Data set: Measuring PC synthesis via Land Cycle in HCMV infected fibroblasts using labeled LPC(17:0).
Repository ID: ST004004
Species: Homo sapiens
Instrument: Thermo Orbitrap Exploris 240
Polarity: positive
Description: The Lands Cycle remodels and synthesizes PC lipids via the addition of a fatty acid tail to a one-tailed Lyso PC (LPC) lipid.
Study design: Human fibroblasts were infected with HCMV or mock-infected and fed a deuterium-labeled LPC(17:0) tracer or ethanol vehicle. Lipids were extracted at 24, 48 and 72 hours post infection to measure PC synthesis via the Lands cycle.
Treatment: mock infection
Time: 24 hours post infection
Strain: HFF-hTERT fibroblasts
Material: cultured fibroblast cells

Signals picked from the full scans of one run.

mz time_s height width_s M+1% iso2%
677.4599 349 2.0e5 4 - -
394.3465 349 9.0e4 9 - -
259.1692 349 7.7e4 5 - -
756.5985 349 6.8e4 3 33 -
703.4563 349 6.6e4 3 - -
748.5489 350 6.6e5 6 44 -
941.7612 350 1.9e5 4 63 26
674.5048 350 1.0e5 6 - -
764.5436 350 5.5e4 11 - -
240.2686 351 2.9e5 9 17 -
325.3101 351 1.6e5 5 32 -
496.4123 351 1.1e5 5 26 29
383.3157 351 1.1e5 5 - -
640.5354 351 6.8e4 5 - -
471.3841 351 6.6e4 4 48 -
379.3184 351 6.8e4 5 - -
412.3189 351 6.7e4 5 - -
417.2743 352 2.3e5 6 22 29
441.3339 353 8.0e4 6 - -
648.4602 353 6.9e4 8 - -
703.4761 354 1.1e5 4 - -
596.5101 354 7.2e4 4 - -
500.4057 354 6.8e4 2 - -
435.3218 355 7.6e5 4 22 -
261.1485 355 3.6e5 4 22 -
490.3892 355 2.6e5 4 44 -
746.5335 355 2.1e5 26 58 -
722.5326 355 1.9e5 5 31 -
736.5486 355 1.6e5 6 37 -
468.4412 355 1.2e5 5 - -
721.5208 355 1.0e5 6 - -
326.3416 355 9.4e4 4 - -
543.2240 355 8.6e4 5 - -
484.3843 355 8.2e4 11 - -
814.5584 355 6.4e4 13 - -
1000.8070 355 6.3e4 5 - -
1057.8444 355 6.3e4 4 - -
429.2402 356 3.8e5 5 30 -
1169.7142 356 3.6e5 4 60 27
1191.6959 356 1.6e5 4 74 51
436.3420 356 1.3e5 5 - -
833.5679 356 1.3e5 4 - -
750.6005 356 1.1e5 5 - -
340.3211 356 9.2e4 4 - -
209.0809 356 8.6e4 2 - -
906.2591 356 6.2e4 4 - -
422.3266 356 1.0e5 4 - -
438.3343 356 8.9e4 5 - -
481.2538 356 8.5e4 6 - -
385.3469 356 6.1e4 4 - -
458.4204 357 5.6e5 4 26 -
388.3423 357 4.7e5 4 24 -
783.5741 357 4.5e5 3 58 15
430.3891 357 3.5e5 5 30 -
1378.7822 357 2.5e5 4 82 31
700.8853 357 2.4e5 3 59 -
778.6189 357 1.8e5 3 - -
1373.8261 357 1.7e5 3 62 -
444.4047 357 1.6e5 4 - -
476.3943 357 1.6e5 4 - -
816.5741 357 9.2e4 16 - -
498.3996 357 6.6e4 6 - -
786.5281 357 6.6e4 6 - -
737.6250 357 6.1e4 5 - -
636.4600 357 5.7e4 7 - -
401.3415 358 6.0e5 5 35 -
1356.7992 358 2.7e5 4 107 33
241.1798 358 2.1e5 4 - -
757.5960 358 2.1e5 3 36 -
720.5175 358 1.8e5 8 - -
502.4615 358 1.4e5 4 33 47
443.2899 358 1.1e5 7 - -
815.6030 358 1.1e5 4 - -
814.6034 358 1.1e5 5 - -
711.8766 358 1.0e5 3 55 -
418.3681 358 9.3e4 5 - -
402.3572 358 7.1e4 8 - -
415.3556 358 6.2e4 4 - -
808.5534 358 6.1e4 8 - -
345.3364 358 4.6e5 4 30 -
776.2325 358 2.0e5 5 - -
734.5330 358 1.9e5 7 45 -
383.3308 358 1.8e5 6 - -
414.4307 358 1.6e5 4 - -
288.9219 358 1.0e5 17 - -
796.5470 358 7.4e4 9 - -
425.3240 358 7.2e4 8 - -
819.5594 358 6.8e4 4 - -
367.3183 359 8.0e5 4 24 -
762.5645 359 7.5e5 8 56 -
691.4756 359 7.4e5 4 39 11
770.6139 359 2.5e5 4 43 -
259.1692 359 2.4e5 7 - -
411.2378 359 2.2e5 6 32 -
686.5203 359 1.9e5 3 - -
717.4717 359 1.9e5 3 46 -
777.2331 359 1.7e5 4 79 42
369.3516 359 1.6e5 4 - -
566.4414 359 1.4e5 4 - -
782.6148 359 1.4e5 8 - -
266.2842 359 1.4e5 14 - -
423.3233 359 1.3e5 6 - -
796.6107 359 1.1e5 3 - -
784.5478 359 1.1e5 9 40 -
712.5162 359 1.0e5 3 35 -
395.2429 359 9.2e4 8 - -
339.1803 359 8.2e4 8 - -
564.4024 359 7.3e4 6 - -
399.3255 359 6.7e4 4 - -
538.1630 359 5.9e4 20 - -
716.4752 359 5.9e4 3 - -
571.3968 360 3.7e5 4 40 -
795.6665 360 1.4e5 4 35 -
1223.6824 360 7.6e4 3 - -
580.4333 360 6.7e4 4 - -
756.5993 360 6.3e4 3 - -
744.5169 360 6.3e4 30 - -
760.6088 360 5.6e4 4 - -
1197.6839 360 3.3e5 4 72 30
350.3417 360 2.3e5 4 28 -
599.3458 360 1.9e5 4 46 -
417.2745 360 1.6e5 5 26 23
1191.6644 360 1.3e5 3 69 -
1219.7092 360 7.0e4 4 - -
610.3362 360 6.1e4 3 - -
1201.6990 361 1.0e5 4 58 -
607.3280 361 6.4e4 6 109 -
496.4122 361 6.3e4 3 - -
508.4570 361 5.8e4 3 - -
781.6114 361 2.8e5 9 - -
818.5898 361 8.3e4 20 62 -
647.5121 361 6.9e4 6 - -
352.3574 362 1.3e5 5 - -
471.3468 362 7.1e4 8 - -
797.6339 362 5.6e4 8 - -
717.4918 363 3.9e5 3 45 12
393.3342 363 1.0e5 4 - -
510.4283 363 6.4e4 4 - -
471.2141 363 6.0e4 43 - -
853.7087 363 2.0e5 5 62 -
431.2901 363 1.7e5 4 27 24
254.2842 363 1.7e5 11 24 -
996.6462 363 1.3e5 4 53 -
712.5365 363 1.2e5 4 58 -
743.4860 363 1.0e5 5 44 -
822.6238 363 7.1e4 6 - -
732.5178 363 6.4e4 11 - -
409.3289 364 3.3e5 4 22 -
606.4493 364 2.8e5 8 36 -
387.3471 364 1.6e5 4 - -
369.3361 364 1.6e5 4 - -
738.5313 364 8.1e4 6 54 -
976.7485 364 7.6e4 3 - -
544.4936 364 7.3e4 4 - -
842.5903 364 6.0e4 18 - -
359.0285 364 5.9e4 15 - -
329.2428 365 2.4e5 4 - -
772.5488 365 1.9e5 17 - -
391.2135 365 1.9e5 5 24 -
405.2999 365 1.7e5 11 30 -
459.2008 365 1.6e5 6 23 -
397.4153 365 1.6e5 6 29 -
962.6773 365 1.4e5 4 59 28
967.6329 365 1.4e5 6 58 29
884.5435 365 1.2e5 8 50 -
792.5743 365 9.8e4 12 - -
697.6584 365 8.9e4 3 - -
1018.6289 365 6.6e4 4 - -
630.4802 365 6.5e4 6 - -
621.6292 365 6.1e4 4 - -
212.2009 365 5.7e4 9 - -
303.3046 365 4.2e5 4 24 -
429.3727 365 2.4e5 4 35 -
383.2833 365 2.3e5 4 20 -
323.2256 365 1.8e5 5 - -
764.5763 365 1.4e5 19 73 29
607.4970 365 1.3e5 4 - -
697.4666 365 1.1e5 4 - -
278.2454 365 1.0e5 4 - -
629.4791 365 9.6e4 3 - -
296.2948 365 8.8e4 5 - -
376.2976 365 8.7e4 4 - -
497.3818 365 8.1e4 31 - -
889.4989 365 8.1e4 6 - -
268.2635 365 8.0e4 4 - -
469.2196 365 7.9e4 11 - -
756.5164 365 7.8e4 11 - -
254.2478 365 7.0e4 4 - -
662.4755 365 6.8e4 11 - -
424.2175 365 6.8e4 8 - -
751.6038 365 6.1e4 3 - -
458.3056 365 5.7e4 4 - -
381.3727 365 5.7e4 16 - -
765.4566 365 5.7e4 3 - -
411.4308 365 5.6e4 6 - -
425.4465 366 2.2e5 4 30 -
911.7507 366 2.2e5 5 49 -
1156.7388 366 1.5e5 4 44 -
1178.7214 366 1.4e5 4 - -
798.5642 366 1.3e5 28 - -
282.2791 366 1.0e5 5 - -
341.2363 366 7.8e4 5 - -
593.5981 366 6.3e4 3 - -
673.5280 366 2.0e5 6 42 -
786.5642 366 1.3e5 15 59 -
443.2900 366 1.2e5 4 - -
523.2994 366 1.2e5 4 53 -
824.5441 366 9.7e4 6 72 -
506.4411 366 9.3e4 8 - -
769.6108 366 9.0e4 9 - -
367.3361 366 7.9e4 6 - -
829.4985 366 6.9e4 6 - -
760.5490 367 2.4e5 21 40 -
385.3468 367 1.8e5 4 33 -
489.2247 367 1.7e5 48 - -
878.7809 367 1.1e5 5 49 -
527.1879 367 9.3e4 8 - -
770.5317 367 8.7e4 8 - -
771.5351 367 7.4e4 4 - -
427.2822 367 7.3e4 11 - -
836.5443 367 7.1e4 4 - -
543.3596 367 6.3e4 3 - -
600.5198 368 7.4e5 6 37 8
489.3130 368 3.4e5 15 38 -
795.6270 368 3.1e5 8 - -
650.4756 368 2.6e5 8 39 -
425.3391 368 2.5e5 5 31 -
931.7190 368 2.1e5 4 40 -
817.5472 368 1.9e5 3 49 20
752.5896 368 1.6e5 3 32 -
792.6027 368 1.3e5 6 - -
969.7922 368 1.2e5 5 - -
773.5525 368 9.4e4 21 - -
799.5669 368 9.3e4 16 - -
630.5576 368 9.0e4 6 - -
821.6384 368 8.5e4 5 - -
632.4648 368 8.4e4 9 - -
640.5513 368 7.9e4 6 - -
1211.6990 368 7.1e4 4 64 -
590.4331 368 7.0e4 15 - -
409.1622 368 5.7e4 30 - -
1189.7173 368 2.7e5 4 65 -
719.5701 368 1.9e5 5 39 -
541.4464 368 1.3e5 6 39 -
1022.6624 368 1.1e5 4 49 -
631.4157 368 7.6e4 7 - -
485.3999 368 6.7e4 4 - -
812.5790 368 6.2e4 12 59 -
1167.7350 369 4.9e5 4 64 -
579.4022 369 1.6e5 6 47 -
731.4874 369 9.7e4 3 41 -
700.5361 369 8.4e4 3 - -
1044.6444 369 5.8e4 4 - -
403.3779 369 5.6e4 3 - -
790.5956 370 7.3e5 6 46 -
629.5545 370 3.7e5 6 - -
705.4913 370 3.6e5 4 37 -
425.3625 370 2.6e5 8 32 -
796.6308 370 1.7e5 6 - -
784.6300 370 1.3e5 4 44 -
585.4837 370 1.1e5 7 - -
325.2737 370 1.0e5 8 - -
350.3419 370 9.1e4 4 - -
775.5679 370 2.9e5 22 - -
764.5438 370 2.5e5 6 44 -
747.5142 370 1.4e5 6 56 -
661.5279 370 1.1e5 6 42 -
812.5447 370 9.4e4 6 35 -
561.4837 370 8.3e4 8 - -
838.5451 370 6.0e4 3 - -
769.4989 371 2.9e5 6 42 -
791.4811 371 1.2e5 6 41 -
282.9940 371 7.3e4 4 - -
843.4999 371 6.7e4 3 - -
834.5936 371 6.1e4 3 - -
299.0253 371 6.0e4 6 - -
355.0700 372 5.8e5 6 24 18
285.0097 372 1.5e5 6 - -
268.9783 372 1.4e5 6 - -
288.9219 372 9.4e4 35 - -
381.3345 372 5.6e4 4 - -
774.5645 373 6.1e5 20 - -
676.4914 373 4.9e5 10 39 9
506.4203 373 2.8e5 18 32 -
934.6400 373 1.5e5 4 60 -
708.5622 373 1.5e5 3 47 -
887.6934 373 1.4e5 4 59 -
1249.7390 373 4.5e5 4 64 29
1227.7571 373 4.4e5 4 64 29
750.5645 373 1.9e5 13 58 21
1244.7831 373 1.3e5 4 70 19
273.0910 373 8.3e4 9 - -
1010.6616 373 7.8e4 3 - -
453.3365 373 5.9e4 3 - -
1191.7329 374 2.2e5 4 61 23
757.4989 374 7.0e4 4 44 -
711.5706 374 5.7e4 4 - -
1169.7512 375 2.8e5 4 69 25
462.4152 375 9.1e4 4 - -
838.5597 375 5.4e5 7 55 -
366.3731 375 4.8e5 11 29 -
865.4971 375 1.6e5 7 52 -
850.2514 375 1.4e5 4 87 72
679.5986 375 1.1e5 6 53 -
599.4284 375 8.5e4 4 43 -
688.4916 375 7.5e4 13 - -
441.2976 376 6.0e5 14 28 -
843.5153 376 3.9e5 8 51 -
821.5336 376 1.8e5 6 54 -
226.2530 376 1.7e5 4 - -
445.3055 376 8.9e4 8 31 -
549.4879 376 8.2e4 9 50 -
522.4424 376 6.9e4 15 - -
826.5437 376 6.7e4 4 - -
737.5521 376 5.9e4 7 - -
664.4916 377 3.1e5 8 41 12
843.6666 377 1.2e5 4 62 -
831.4990 377 8.9e4 5 49 -
783.6266 377 8.0e4 8 - -
817.4974 377 7.8e4 9 - -
1040.6729 377 2.1e5 4 61 21
790.5594 377 1.8e5 8 54 -
1062.6546 377 1.1e5 5 63 -
721.5860 377 8.3e4 6 44 -
1181.7510 378 2.1e5 5 84 -
801.5833 378 2.1e5 24 - -
795.5150 378 1.9e5 8 51 -
717.5542 378 1.5e5 6 39 -
779.5960 378 1.1e5 21 - -
669.5228 378 9.3e4 8 52 -
508.3690 378 8.6e4 13 - -
741.5805 378 6.1e4 6 41 -
804.6113 378 3.3e5 12 - -
1203.7336 378 1.4e5 4 71 27
357.3001 378 1.1e5 4 - -
803.5223 378 8.9e4 7 43 -
566.4183 378 7.4e4 5 - -
664.5348 379 1.4e5 4 44 -
268.2998 379 1.0e5 15 - -
762.5360 379 1.0e5 5 - -
809.6424 379 8.4e4 7 55 -
566.4546 379 8.2e4 11 34 -
722.5333 379 8.0e4 7 - -
783.5146 380 4.4e5 6 46 12
778.5597 380 3.4e5 6 43 15
507.3656 380 2.6e5 13 - -
805.4968 380 1.5e5 6 51 -
773.5283 380 6.9e4 10 56 -
411.2376 380 6.1e4 4 - -
864.5610 380 5.8e4 6 - -
857.5152 380 4.1e5 6 55 -
835.5334 380 2.3e5 6 50 -
719.5073 380 2.1e5 4 38 -
805.6145 380 1.6e5 13 36 -
325.2738 380 1.0e5 10 27 -
814.5584 380 8.3e4 11 - -
826.5586 380 6.7e4 6 - -
714.5514 380 6.7e4 3 - -
823.6036 380 6.3e4 4 65 -
259.1692 380 5.9e4 3 - -
800.5801 381 3.6e5 23 - -
575.5035 381 3.0e5 8 55 -
721.6454 381 2.8e5 9 57 15
761.5314 381 2.0e5 7 - -
799.6419 381 1.5e5 4 41 -
840.5710 381 1.5e5 9 57 -
879.4970 381 1.4e5 6 68 -
893.5149 381 9.2e4 6 58 -
845.5255 381 9.0e4 9 48 -
798.6452 381 8.4e4 4 - -
900.5603 381 8.3e4 6 52 -
544.4571 381 8.2e4 13 - -
399.3471 381 7.7e4 7 - -
421.3300 381 6.7e4 4 - -
1229.7728 381 6.1e4 4 - -
873.4832 381 5.8e4 7 64 -
852.5596 382 4.7e5 7 49 -
850.6184 382 1.4e5 6 54 -
888.5597 382 1.2e5 7 62 -
504.4262 382 6.0e4 8 - -
341.2687 382 2.1e5 16 - -
592.4700 382 9.6e4 9 - -
876.5595 383 2.5e5 5 52 24
881.5146 383 1.8e5 6 59 -
714.5075 383 1.2e5 9 40 -
599.5035 383 1.1e5 4 - -
672.5414 383 6.9e4 4 - -
743.5227 383 5.8e4 8 - -
697.5254 383 5.1e5 6 46 -
1090.6679 383 1.7e5 4 64 16
1114.6471 383 1.1e5 4 - -
694.5223 383 1.1e5 3 - -
1041.7048 383 9.6e4 4 56 -
313.2737 383 9.2e4 11 - -
1072.6582 383 8.9e4 4 106 -
765.5128 383 8.0e4 7 - -
903.4974 383 7.9e4 5 - -
1108.6293 383 7.3e4 4 64 -
252.2686 383 7.1e4 4 - -
712.4887 383 6.2e4 13 - -
